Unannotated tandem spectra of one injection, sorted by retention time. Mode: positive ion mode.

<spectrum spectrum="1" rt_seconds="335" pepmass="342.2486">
<peaks>
  <pt mz="159.071" intensity="73"/>
  <pt mz="162.053" intensity="55"/>
  <pt mz="172.075" intensity="100"/>
  <pt mz="175.066" intensity="77"/>
  <pt mz="176.065" intensity="44"/>
  <pt mz="187.101" intensity="48"/>
  <pt mz="188.070" intensity="97"/>
  <pt mz="189.067" intensity="47"/>
  <pt mz="214.094" intensity="44"/>
  <pt mz="216.106" intensity="44"/>
  <pt mz="244.143" intensity="48"/>
  <pt mz="282.170" intensity="55"/>
  <pt mz="324.231" intensity="87"/>
  <pt mz="340.063" intensity="48"/>
</peaks>
</spectrum>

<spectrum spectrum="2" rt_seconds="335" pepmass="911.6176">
<peaks>
  <pt mz="211.130" intensity="10"/>
  <pt mz="289.012" intensity="3"/>
  <pt mz="307.020" intensity="3"/>
  <pt mz="333.981" intensity="2"/>
  <pt mz="357.189" intensity="14"/>
  <pt mz="381.264" intensity="6"/>
  <pt mz="407.275" intensity="10"/>
  <pt mz="408.275" intensity="6"/>
  <pt mz="409.287" intensity="3"/>
  <pt mz="553.332" intensity="100"/>
  <pt mz="554.337" intensity="27"/>
  <pt mz="555.347" intensity="23"/>
  <pt mz="556.348" intensity="6"/>
  <pt mz="662.237" intensity="2"/>
</peaks>
</spectrum>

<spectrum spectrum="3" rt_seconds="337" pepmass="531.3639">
<peaks>
  <pt mz="95.085" intensity="14"/>
  <pt mz="97.065" intensity="13"/>
  <pt mz="107.085" intensity="10"/>
  <pt mz="125.096" intensity="9"/>
  <pt mz="135.116" intensity="29"/>
  <pt mz="137.128" intensity="14"/>
  <pt mz="153.127" intensity="100"/>
  <pt mz="154.138" intensity="10"/>
  <pt mz="161.130" intensity="16"/>
  <pt mz="163.147" intensity="44"/>
  <pt mz="171.139" intensity="35"/>
  <pt mz="181.161" intensity="44"/>
  <pt mz="199.169" intensity="31"/>
  <pt mz="511.316" intensity="9"/>
</peaks>
</spectrum>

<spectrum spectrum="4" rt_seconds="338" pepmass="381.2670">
<peaks>
  <pt mz="97.072" intensity="8"/>
  <pt mz="102.090" intensity="8"/>
  <pt mz="174.075" intensity="12"/>
  <pt mz="176.099" intensity="12"/>
  <pt mz="183.103" intensity="8"/>
  <pt mz="203.087" intensity="12"/>
  <pt mz="211.130" intensity="100"/>
  <pt mz="212.133" intensity="16"/>
  <pt mz="219.172" intensity="7"/>
  <pt mz="248.033" intensity="9"/>
  <pt mz="263.102" intensity="9"/>
  <pt mz="275.053" intensity="11"/>
  <pt mz="285.176" intensity="17"/>
  <pt mz="313.296" intensity="9"/>
</peaks>
</spectrum>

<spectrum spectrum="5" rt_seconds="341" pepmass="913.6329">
<peaks>
  <pt mz="153.127" intensity="6"/>
  <pt mz="169.040" intensity="4"/>
  <pt mz="181.159" intensity="4"/>
  <pt mz="211.129" intensity="15"/>
  <pt mz="239.164" intensity="5"/>
  <pt mz="281.164" intensity="4"/>
  <pt mz="331.746" intensity="4"/>
  <pt mz="334.993" intensity="5"/>
  <pt mz="357.185" intensity="15"/>
  <pt mz="409.294" intensity="17"/>
  <pt mz="555.351" intensity="100"/>
  <pt mz="556.354" intensity="28"/>
  <pt mz="557.348" intensity="7"/>
  <pt mz="564.579" intensity="4"/>
</peaks>
</spectrum>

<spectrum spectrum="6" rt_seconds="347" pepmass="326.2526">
<peaks>
  <pt mz="96.044" intensity="19"/>
  <pt mz="146.031" intensity="19"/>
  <pt mz="147.026" intensity="22"/>
  <pt mz="159.067" intensity="54"/>
  <pt mz="162.053" intensity="25"/>
  <pt mz="167.008" intensity="20"/>
  <pt mz="172.074" intensity="49"/>
  <pt mz="183.068" intensity="22"/>
  <pt mz="184.078" intensity="100"/>
  <pt mz="185.085" intensity="53"/>
  <pt mz="186.097" intensity="41"/>
  <pt mz="198.096" intensity="34"/>
  <pt mz="245.117" intensity="23"/>
  <pt mz="324.228" intensity="20"/>
</peaks>
</spectrum>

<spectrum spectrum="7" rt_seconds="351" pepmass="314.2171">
<peaks>
  <pt mz="79.050" intensity="23"/>
  <pt mz="148.072" intensity="21"/>
  <pt mz="162.062" intensity="58"/>
  <pt mz="175.063" intensity="100"/>
  <pt mz="176.065" intensity="23"/>
  <pt mz="184.070" intensity="25"/>
  <pt mz="186.053" intensity="58"/>
  <pt mz="188.071" intensity="47"/>
  <pt mz="189.076" intensity="25"/>
  <pt mz="215.096" intensity="24"/>
  <pt mz="219.068" intensity="32"/>
  <pt mz="226.091" intensity="28"/>
  <pt mz="256.211" intensity="21"/>
  <pt mz="296.338" intensity="23"/>
</peaks>
</spectrum>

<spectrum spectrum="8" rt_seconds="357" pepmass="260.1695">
<peaks>
  <pt mz="146.054" intensity="13"/>
  <pt mz="147.068" intensity="12"/>
  <pt mz="159.070" intensity="7"/>
  <pt mz="172.079" intensity="9"/>
  <pt mz="174.061" intensity="7"/>
  <pt mz="175.062" intensity="100"/>
  <pt mz="176.071" intensity="32"/>
  <pt mz="177.077" intensity="7"/>
  <pt mz="186.061" intensity="7"/>
  <pt mz="187.048" intensity="7"/>
  <pt mz="188.067" intensity="31"/>
  <pt mz="189.081" intensity="7"/>
  <pt mz="200.074" intensity="10"/>
  <pt mz="258.147" intensity="12"/>
</peaks>
</spectrum>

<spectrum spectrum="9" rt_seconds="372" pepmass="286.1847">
<peaks>
  <pt mz="146.060" intensity="10"/>
  <pt mz="147.071" intensity="12"/>
  <pt mz="159.067" intensity="14"/>
  <pt mz="174.061" intensity="6"/>
  <pt mz="175.064" intensity="59"/>
  <pt mz="176.070" intensity="10"/>
  <pt mz="186.057" intensity="100"/>
  <pt mz="187.066" intensity="8"/>
  <pt mz="188.072" intensity="25"/>
  <pt mz="189.080" intensity="10"/>
  <pt mz="200.074" intensity="6"/>
  <pt mz="202.081" intensity="6"/>
  <pt mz="203.083" intensity="4"/>
  <pt mz="286.184" intensity="80"/>
</peaks>
</spectrum>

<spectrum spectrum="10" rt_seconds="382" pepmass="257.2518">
<peaks>
  <pt mz="83.084" intensity="28"/>
  <pt mz="146.061" intensity="36"/>
  <pt mz="147.076" intensity="28"/>
  <pt mz="158.054" intensity="16"/>
  <pt mz="159.066" intensity="13"/>
  <pt mz="174.903" intensity="10"/>
  <pt mz="175.061" intensity="100"/>
  <pt mz="185.075" intensity="23"/>
  <pt mz="186.058" intensity="53"/>
  <pt mz="187.058" intensity="15"/>
  <pt mz="188.070" intensity="42"/>
  <pt mz="188.228" intensity="13"/>
  <pt mz="197.083" intensity="18"/>
</peaks>
</spectrum>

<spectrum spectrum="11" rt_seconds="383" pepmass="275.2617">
<peaks>
  <pt mz="169.970" intensity="6"/>
  <pt mz="175.063" intensity="100"/>
  <pt mz="188.075" intensity="5"/>
  <pt mz="189.080" intensity="16"/>
  <pt mz="192.069" intensity="7"/>
  <pt mz="200.119" intensity="11"/>
  <pt mz="201.085" intensity="6"/>
  <pt mz="215.096" intensity="9"/>
  <pt mz="272.195" intensity="9"/>
  <pt mz="273.172" intensity="23"/>
</peaks>
</spectrum>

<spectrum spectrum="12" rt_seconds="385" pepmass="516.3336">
<peaks>
  <pt mz="202.129" intensity="51"/>
  <pt mz="220.134" intensity="81"/>
  <pt mz="236.154" intensity="34"/>
  <pt mz="248.130" intensity="75"/>
  <pt mz="249.139" intensity="38"/>
  <pt mz="266.137" intensity="100"/>
  <pt mz="267.140" intensity="41"/>
  <pt mz="268.137" intensity="43"/>
  <pt mz="288.101" intensity="37"/>
  <pt mz="301.219" intensity="32"/>
  <pt mz="329.210" intensity="32"/>
  <pt mz="456.312" intensity="89"/>
  <pt mz="456.882" intensity="41"/>
  <pt mz="513.409" intensity="47"/>
</peaks>
</spectrum>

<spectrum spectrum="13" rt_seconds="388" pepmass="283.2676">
<peaks>
  <pt mz="83.084" intensity="14"/>
  <pt mz="95.085" intensity="12"/>
  <pt mz="132.086" intensity="6"/>
  <pt mz="135.128" intensity="7"/>
  <pt mz="143.066" intensity="6"/>
  <pt mz="174.054" intensity="7"/>
  <pt mz="175.064" intensity="19"/>
  <pt mz="184.071" intensity="6"/>
  <pt mz="186.059" intensity="100"/>
  <pt mz="188.074" intensity="7"/>
  <pt mz="198.114" intensity="10"/>
  <pt mz="200.074" intensity="12"/>
  <pt mz="215.105" intensity="9"/>
  <pt mz="226.086" intensity="10"/>
</peaks>
</spectrum>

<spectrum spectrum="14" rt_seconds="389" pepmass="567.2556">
<peaks>
  <pt mz="95.085" intensity="4"/>
  <pt mz="154.129" intensity="4"/>
  <pt mz="209.188" intensity="6"/>
  <pt mz="247.242" intensity="7"/>
  <pt mz="251.035" intensity="5"/>
  <pt mz="265.082" intensity="5"/>
  <pt mz="265.258" intensity="6"/>
  <pt mz="266.069" intensity="9"/>
  <pt mz="294.062" intensity="100"/>
  <pt mz="295.073" intensity="15"/>
  <pt mz="296.086" intensity="5"/>
  <pt mz="296.207" intensity="7"/>
  <pt mz="523.249" intensity="5"/>
  <pt mz="567.248" intensity="29"/>
</peaks>
</spectrum>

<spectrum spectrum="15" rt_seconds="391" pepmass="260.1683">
<peaks>
  <pt mz="93.039" intensity="4"/>
  <pt mz="119.076" intensity="6"/>
  <pt mz="130.057" intensity="5"/>
  <pt mz="146.058" intensity="7"/>
  <pt mz="147.058" intensity="4"/>
  <pt mz="162.062" intensity="8"/>
  <pt mz="175.062" intensity="93"/>
  <pt mz="176.072" intensity="11"/>
  <pt mz="186.057" intensity="13"/>
  <pt mz="188.073" intensity="8"/>
  <pt mz="202.090" intensity="6"/>
  <pt mz="245.111" intensity="7"/>
  <pt mz="258.155" intensity="8"/>
  <pt mz="260.167" intensity="100"/>
</peaks>
</spectrum>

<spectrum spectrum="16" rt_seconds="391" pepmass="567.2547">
<peaks>
  <pt mz="95.085" intensity="8"/>
  <pt mz="96.082" intensity="7"/>
  <pt mz="97.103" intensity="14"/>
  <pt mz="149.137" intensity="7"/>
  <pt mz="199.174" intensity="9"/>
  <pt mz="223.205" intensity="9"/>
  <pt mz="265.256" intensity="11"/>
  <pt mz="282.139" intensity="6"/>
  <pt mz="294.062" intensity="100"/>
  <pt mz="295.062" intensity="7"/>
  <pt mz="308.133" intensity="6"/>
  <pt mz="322.330" intensity="6"/>
  <pt mz="529.478" intensity="11"/>
  <pt mz="567.252" intensity="17"/>
</peaks>
</spectrum>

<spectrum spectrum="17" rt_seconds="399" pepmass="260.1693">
<peaks>
  <pt mz="129.063" intensity="4"/>
  <pt mz="146.056" intensity="10"/>
  <pt mz="147.069" intensity="7"/>
  <pt mz="158.062" intensity="3"/>
  <pt mz="159.066" intensity="5"/>
  <pt mz="172.071" intensity="4"/>
  <pt mz="175.064" intensity="44"/>
  <pt mz="176.067" intensity="9"/>
  <pt mz="186.057" intensity="12"/>
  <pt mz="188.073" intensity="8"/>
  <pt mz="200.069" intensity="4"/>
  <pt mz="203.088" intensity="3"/>
  <pt mz="258.148" intensity="9"/>
  <pt mz="260.166" intensity="100"/>
</peaks>
</spectrum>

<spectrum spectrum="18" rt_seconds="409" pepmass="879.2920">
<peaks>
  <pt mz="116.053" intensity="6"/>
  <pt mz="172.117" intensity="15"/>
  <pt mz="173.114" intensity="3"/>
  <pt mz="286.036" intensity="10"/>
  <pt mz="288.039" intensity="2"/>
  <pt mz="471.102" intensity="100"/>
  <pt mz="472.105" intensity="20"/>
  <pt mz="473.100" intensity="47"/>
  <pt mz="474.095" intensity="5"/>
  <pt mz="475.105" intensity="4"/>
</peaks>
</spectrum>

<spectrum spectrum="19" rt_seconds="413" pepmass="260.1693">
<peaks>
  <pt mz="133.047" intensity="2"/>
  <pt mz="139.912" intensity="2"/>
  <pt mz="146.062" intensity="5"/>
  <pt mz="147.068" intensity="16"/>
  <pt mz="158.064" intensity="2"/>
  <pt mz="159.065" intensity="4"/>
  <pt mz="174.081" intensity="3"/>
  <pt mz="175.063" intensity="39"/>
  <pt mz="176.064" intensity="4"/>
  <pt mz="186.056" intensity="7"/>
  <pt mz="188.069" intensity="10"/>
  <pt mz="200.119" intensity="4"/>
  <pt mz="258.155" intensity="4"/>
  <pt mz="260.165" intensity="100"/>
</peaks>
</spectrum>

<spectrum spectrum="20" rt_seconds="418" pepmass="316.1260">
<peaks>
  <pt mz="83.084" intensity="8"/>
  <pt mz="105.047" intensity="7"/>
  <pt mz="107.049" intensity="20"/>
  <pt mz="119.082" intensity="7"/>
  <pt mz="144.035" intensity="7"/>
  <pt mz="146.059" intensity="10"/>
  <pt mz="147.067" intensity="8"/>
  <pt mz="172.079" intensity="6"/>
  <pt mz="175.061" intensity="33"/>
  <pt mz="188.072" intensity="16"/>
  <pt mz="202.091" intensity="10"/>
  <pt mz="260.055" intensity="33"/>
  <pt mz="262.056" intensity="19"/>
  <pt mz="314.212" intensity="100"/>
</peaks>
</spectrum>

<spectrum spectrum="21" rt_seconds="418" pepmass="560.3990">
<peaks>
  <pt mz="179.072" intensity="11"/>
  <pt mz="190.120" intensity="14"/>
  <pt mz="197.078" intensity="41"/>
  <pt mz="236.120" intensity="16"/>
  <pt mz="254.145" intensity="20"/>
  <pt mz="276.121" intensity="14"/>
  <pt mz="336.149" intensity="12"/>
  <pt mz="388.249" intensity="39"/>
  <pt mz="446.243" intensity="16"/>
  <pt mz="448.260" intensity="47"/>
  <pt mz="500.368" intensity="21"/>
  <pt mz="503.319" intensity="11"/>
  <pt mz="558.375" intensity="81"/>
  <pt mz="560.392" intensity="100"/>
</peaks>
</spectrum>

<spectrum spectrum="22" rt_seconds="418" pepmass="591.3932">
<peaks>
  <pt mz="99.079" intensity="25"/>
  <pt mz="139.076" intensity="17"/>
  <pt mz="165.168" intensity="16"/>
  <pt mz="176.082" intensity="16"/>
  <pt mz="278.222" intensity="13"/>
  <pt mz="461.251" intensity="16"/>
  <pt mz="479.256" intensity="100"/>
  <pt mz="480.276" intensity="14"/>
  <pt mz="547.371" intensity="13"/>
  <pt mz="552.408" intensity="14"/>
  <pt mz="572.467" intensity="16"/>
  <pt mz="588.469" intensity="13"/>
  <pt mz="589.397" intensity="16"/>
  <pt mz="589.505" intensity="21"/>
</peaks>
</spectrum>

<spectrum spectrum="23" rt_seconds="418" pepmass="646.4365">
<peaks>
  <pt mz="207.142" intensity="22"/>
  <pt mz="208.141" intensity="14"/>
  <pt mz="216.125" intensity="19"/>
  <pt mz="223.088" intensity="21"/>
  <pt mz="234.152" intensity="24"/>
  <pt mz="280.156" intensity="18"/>
  <pt mz="320.164" intensity="15"/>
  <pt mz="360.145" intensity="19"/>
  <pt mz="474.284" intensity="21"/>
  <pt mz="584.382" intensity="25"/>
  <pt mz="585.396" intensity="26"/>
  <pt mz="586.406" intensity="36"/>
  <pt mz="644.409" intensity="30"/>
  <pt mz="646.430" intensity="100"/>
</peaks>
</spectrum>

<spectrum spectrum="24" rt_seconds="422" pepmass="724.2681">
<peaks>
  <pt mz="279.115" intensity="3"/>
  <pt mz="349.063" intensity="3"/>
  <pt mz="359.048" intensity="5"/>
  <pt mz="415.107" intensity="6"/>
  <pt mz="417.102" intensity="3"/>
  <pt mz="551.337" intensity="3"/>
  <pt mz="667.207" intensity="10"/>
  <pt mz="668.214" intensity="5"/>
  <pt mz="683.233" intensity="66"/>
  <pt mz="684.234" intensity="17"/>
  <pt mz="685.232" intensity="24"/>
  <pt mz="685.438" intensity="100"/>
  <pt mz="686.226" intensity="5"/>
  <pt mz="686.439" intensity="33"/>
</peaks>
</spectrum>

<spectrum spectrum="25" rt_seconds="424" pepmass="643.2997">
<peaks>
  <pt mz="214.126" intensity="7"/>
  <pt mz="215.125" intensity="6"/>
  <pt mz="232.127" intensity="6"/>
  <pt mz="235.137" intensity="7"/>
  <pt mz="260.135" intensity="6"/>
  <pt mz="280.152" intensity="8"/>
  <pt mz="288.189" intensity="8"/>
  <pt mz="477.324" intensity="10"/>
  <pt mz="495.063" intensity="7"/>
  <pt mz="505.427" intensity="6"/>
  <pt mz="537.390" intensity="7"/>
  <pt mz="563.570" intensity="7"/>
  <pt mz="602.018" intensity="7"/>
  <pt mz="643.295" intensity="100"/>
</peaks>
</spectrum>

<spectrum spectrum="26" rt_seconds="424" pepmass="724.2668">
<peaks>
  <pt mz="289.131" intensity="2"/>
  <pt mz="333.027" intensity="3"/>
  <pt mz="359.049" intensity="5"/>
  <pt mz="611.139" intensity="3"/>
  <pt mz="629.144" intensity="3"/>
  <pt mz="667.207" intensity="7"/>
  <pt mz="683.238" intensity="43"/>
  <pt mz="684.238" intensity="17"/>
  <pt mz="685.231" intensity="19"/>
  <pt mz="685.439" intensity="100"/>
  <pt mz="686.237" intensity="3"/>
  <pt mz="686.445" intensity="34"/>
  <pt mz="687.442" intensity="3"/>
  <pt mz="703.468" intensity="3"/>
</peaks>
</spectrum>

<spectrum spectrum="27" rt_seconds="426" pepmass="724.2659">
<peaks>
  <pt mz="359.040" intensity="3"/>
  <pt mz="667.201" intensity="3"/>
  <pt mz="669.194" intensity="2"/>
  <pt mz="683.234" intensity="19"/>
  <pt mz="684.233" intensity="6"/>
  <pt mz="685.229" intensity="13"/>
  <pt mz="685.440" intensity="100"/>
  <pt mz="686.239" intensity="3"/>
  <pt mz="686.442" intensity="41"/>
  <pt mz="687.448" intensity="3"/>
</peaks>
</spectrum>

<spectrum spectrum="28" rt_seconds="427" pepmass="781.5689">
<peaks>
  <pt mz="122.098" intensity="14"/>
  <pt mz="123.088" intensity="3"/>
  <pt mz="171.006" intensity="5"/>
  <pt mz="189.025" intensity="3"/>
  <pt mz="279.149" intensity="4"/>
  <pt mz="301.141" intensity="15"/>
  <pt mz="391.283" intensity="70"/>
  <pt mz="392.285" intensity="19"/>
  <pt mz="393.294" intensity="7"/>
  <pt mz="413.270" intensity="100"/>
  <pt mz="414.271" intensity="18"/>
  <pt mz="415.426" intensity="3"/>
  <pt mz="495.265" intensity="3"/>
  <pt mz="643.592" intensity="3"/>
</peaks>
</spectrum>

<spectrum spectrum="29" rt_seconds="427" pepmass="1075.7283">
<peaks>
  <pt mz="301.144" intensity="3"/>
  <pt mz="413.267" intensity="69"/>
  <pt mz="414.268" intensity="22"/>
  <pt mz="415.277" intensity="3"/>
  <pt mz="685.439" intensity="100"/>
  <pt mz="686.442" intensity="35"/>
  <pt mz="687.437" intensity="8"/>
</peaks>
</spectrum>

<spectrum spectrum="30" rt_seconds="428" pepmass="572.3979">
<peaks>
  <pt mz="175.111" intensity="10"/>
  <pt mz="176.150" intensity="6"/>
  <pt mz="202.123" intensity="37"/>
  <pt mz="248.130" intensity="25"/>
  <pt mz="266.139" intensity="26"/>
  <pt mz="288.115" intensity="9"/>
  <pt mz="289.129" intensity="7"/>
  <pt mz="368.350" intensity="6"/>
  <pt mz="400.240" intensity="9"/>
  <pt mz="460.272" intensity="31"/>
  <pt mz="461.272" intensity="15"/>
  <pt mz="500.435" intensity="7"/>
  <pt mz="512.378" intensity="9"/>
  <pt mz="572.391" intensity="100"/>
</peaks>
</spectrum>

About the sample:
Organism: Pseudomonas aeruginosa
Instrument: microTOF LC
Preparation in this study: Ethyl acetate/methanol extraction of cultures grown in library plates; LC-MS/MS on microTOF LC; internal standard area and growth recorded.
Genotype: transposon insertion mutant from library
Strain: PA14
Extract: ethyl acetate/methanol
Data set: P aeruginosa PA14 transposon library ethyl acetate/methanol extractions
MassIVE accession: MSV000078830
